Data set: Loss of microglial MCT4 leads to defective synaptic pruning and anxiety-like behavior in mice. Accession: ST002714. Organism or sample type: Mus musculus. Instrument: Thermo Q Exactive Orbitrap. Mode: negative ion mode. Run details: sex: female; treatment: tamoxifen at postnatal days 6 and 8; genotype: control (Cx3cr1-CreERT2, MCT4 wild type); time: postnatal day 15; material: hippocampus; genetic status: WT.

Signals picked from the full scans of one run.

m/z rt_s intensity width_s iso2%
444.950 47 5.8e4 2 -
263.012 47 5.2e4 3 -
360.932 47 4.2e4 4 -
556.907 47 3.8e4 3 -
456.971 47 3.8e4 2 -
358.994 47 3.5e4 3 -
526.896 47 3.4e4 3 -
594.883 47 3.1e4 2 -
528.854 47 2.9e4 4 -
428.977 47 2.7e4 2 -
596.842 47 2.6e4 4 -
510.922 47 2.5e4 2 -
442.935 47 2.4e4 3 -
692.860 47 2.2e4 3 -
542.927 47 2.1e4 3 -
142.968 47 2.0e4 2 -
552.989 47 1.8e4 2 -
528.912 47 1.7e4 3 -
82.002 47 1.6e4 2 -
442.992 47 1.6e4 2 -
472.945 47 8.0e4 3 -
460.924 47 7.6e4 4 -
360.989 47 7.3e4 3 -
227.101 47 7.2e4 3 -
570.922 47 6.9e4 3 -
376.927 47 6.5e4 4 -
474.940 47 6.3e4 3 -
458.966 47 6.0e4 2 -
373.010 47 5.7e4 3 -
568.964 47 5.5e4 2 -
485.002 47 5.2e4 2 -
470.987 47 4.9e4 2 -
474.903 47 4.8e4 4 -
387.026 47 4.7e4 2 -
582.980 47 4.4e4 2 -
360.953 47 4.0e4 3 -
446.909 47 3.9e4 4 -
666.941 47 3.9e4 2 -
554.948 47 3.8e4 2 -
137.995 47 3.7e4 5 -
542.870 47 3.2e4 4 -
610.857 47 3.2e4 4 -
229.059 47 3.2e4 6 -
458.929 47 2.9e4 3 -
540.911 47 2.7e4 3 -
652.925 47 2.7e4 2 -
444.893 47 2.7e4 4 -
556.885 47 2.6e4 3 -
608.899 47 2.6e4 2 -
572.918 47 2.5e4 2 -
722.848 47 2.5e4 2 -
706.875 47 2.5e4 2 -
680.956 47 2.4e4 2 -
458.910 47 2.2e4 4 -
127.995 47 2.2e4 3 -
171.026 47 2.2e4 4 -
394.935 47 2.1e4 3 -
622.914 47 1.9e4 2 -
113.992 47 1.9e4 2 -
780.893 47 1.9e4 2 -
556.943 47 1.8e4 3 -
750.902 47 1.6e4 2 -
540.933 47 1.6e4 2 -
790.836 47 1.6e4 2 -
462.922 47 1.6e4 3 -
524.937 47 1.5e4 2 -
364.945 47 1.4e4 4 -
476.937 47 1.4e4 2 -
614.927 48 1.0e5 2 -
598.954 48 6.9e4 2 -
682.915 48 5.4e4 2 -
668.899 48 5.0e4 3 -
640.846 48 4.6e4 3 -
243.075 48 4.3e4 4 -
684.873 48 4.2e4 2 -
712.905 48 4.2e4 2 -
624.873 48 4.1e4 3 -
572.880 48 3.8e4 3 -
696.930 48 3.6e4 2 -
638.888 48 3.2e4 2 -
714.862 48 3.1e4 2 -
654.861 48 2.9e4 2 -
588.894 48 2.4e4 2 -
616.926 48 2.3e4 2 -
766.876 48 2.2e4 2 -
632.901 48 2.1e4 2 -
700.889 48 2.0e4 2 -
654.887 48 2.0e4 2 -
378.961 48 1.9e4 3 -
820.826 48 1.8e4 2 -
572.859 48 1.8e4 2 -
686.872 48 1.8e4 2 -
642.846 48 1.5e4 2 -
694.818 48 1.5e4 3 -
492.912 48 1.3e4 2 -
698.888 48 5.2e4 2 -
100.998 48 4.5e4 2 -
738.822 48 2.2e4 2 -
796.867 48 2.0e4 2 -
422.890 48 9.6e4 2 -
504.893 48 9.2e4 3 -
408.912 48 7.8e4 3 -
586.896 48 7.5e4 3 -
616.886 48 7.1e4 2 -
534.883 48 5.6e4 2 -
630.901 48 5.4e4 2 -
548.898 48 5.0e4 2 -
602.870 48 4.9e4 3 -
506.889 48 3.7e4 3 -
632.859 48 3.0e4 2 -
326.911 48 2.9e4 4 -
558.902 48 2.9e4 3 -
700.846 48 2.7e4 2 -
618.885 48 2.7e4 2 -
646.875 48 2.5e4 2 -
424.888 48 2.5e4 3 -
588.855 48 2.5e4 2 -
604.870 48 2.4e4 2 -
656.819 48 2.3e4 2 -
536.881 48 2.2e4 2 -
574.878 48 2.2e4 2 -
724.806 48 2.1e4 2 -
478.895 48 2.0e4 2 -
391.946 48 2.0e4 2 -
782.849 48 1.9e4 2 -
296.958 48 1.9e4 3 -
212.090 48 1.6e4 7 -
452.901 48 1.6e4 2 -
410.910 48 1.6e4 2 -
618.844 48 1.5e4 2 -
534.903 48 1.4e4 2 -
822.785 48 1.3e4 2 -
97.976 48 9.6e3 2 -
280.944 49 8.1e4 5 -
294.924 49 7.0e4 5 -
226.936 49 6.7e4 4 -
392.901 49 6.3e4 4 -
296.918 49 5.9e4 4 -
476.898 49 5.5e4 3 -
394.895 49 5.4e4 3 -
141.022 49 5.0e4 4 -
310.898 49 4.9e4 4 -
131.081 49 4.7e4 10 -
490.878 49 4.5e4 3 -
462.883 49 3.7e4 4 -
408.875 49 3.6e4 3 -
520.868 49 3.6e4 2 -
376.906 49 3.0e4 4 -
127.006 49 2.9e4 5 -
380.919 49 2.9e4 4 -
626.831 49 2.7e4 3 -
492.873 49 2.6e4 3 -
642.804 49 2.4e4 2 -
242.950 49 2.3e4 3 -
708.833 49 2.3e4 3 -
558.843 49 2.2e4 3 -
474.883 49 2.1e4 3 -
362.911 49 1.9e4 5 -
460.888 49 1.8e4 4 -
612.815 49 1.7e4 4 -
271.081 49 1.7e4 3 -
506.852 49 1.7e4 2 -
312.932 49 1.7e4 2 -
160.967 49 1.6e4 5 -
686.831 49 1.6e4 2 -
558.865 49 1.5e4 3 -
544.887 49 1.3e4 3 -
354.924 49 1.3e4 2 -
710.790 49 1.2e4 2 -
366.903 49 1.1e4 4 -
143.969 49 9.5e3 2 -
364.905 49 6.3e4 5 -
278.929 49 5.6e4 6 -
362.890 49 4.3e4 3 -
294.903 49 4.3e4 3 -
212.956 49 4.0e4 4 -
380.880 49 3.6e4 3 -
198.941 49 2.8e4 4 -
460.867 49 2.6e4 4 -
378.864 49 2.5e4 2 -
544.829 49 2.2e4 3 -
392.880 49 1.9e4 3 -
256.947 49 1.9e4 4 -
514.838 49 1.5e4 4 -
628.789 49 1.5e4 2 -
282.942 49 1.3e4 4 -
476.841 49 1.3e4 2 -
396.893 49 1.1e4 2 -
242.931 49 9.9e3 6 -
280.887 50 5.6e4 3 -
266.929 50 5.3e4 3 -
350.890 50 4.0e4 3 -
196.946 50 3.3e4 6 -
282.902 50 3.3e4 3 -
280.908 50 2.8e4 5 -
378.885 50 2.4e4 4 -
430.877 50 2.3e4 5 -
116.977 50 2.2e4 6 -
366.864 50 2.1e4 3 -
446.851 50 2.1e4 5 -
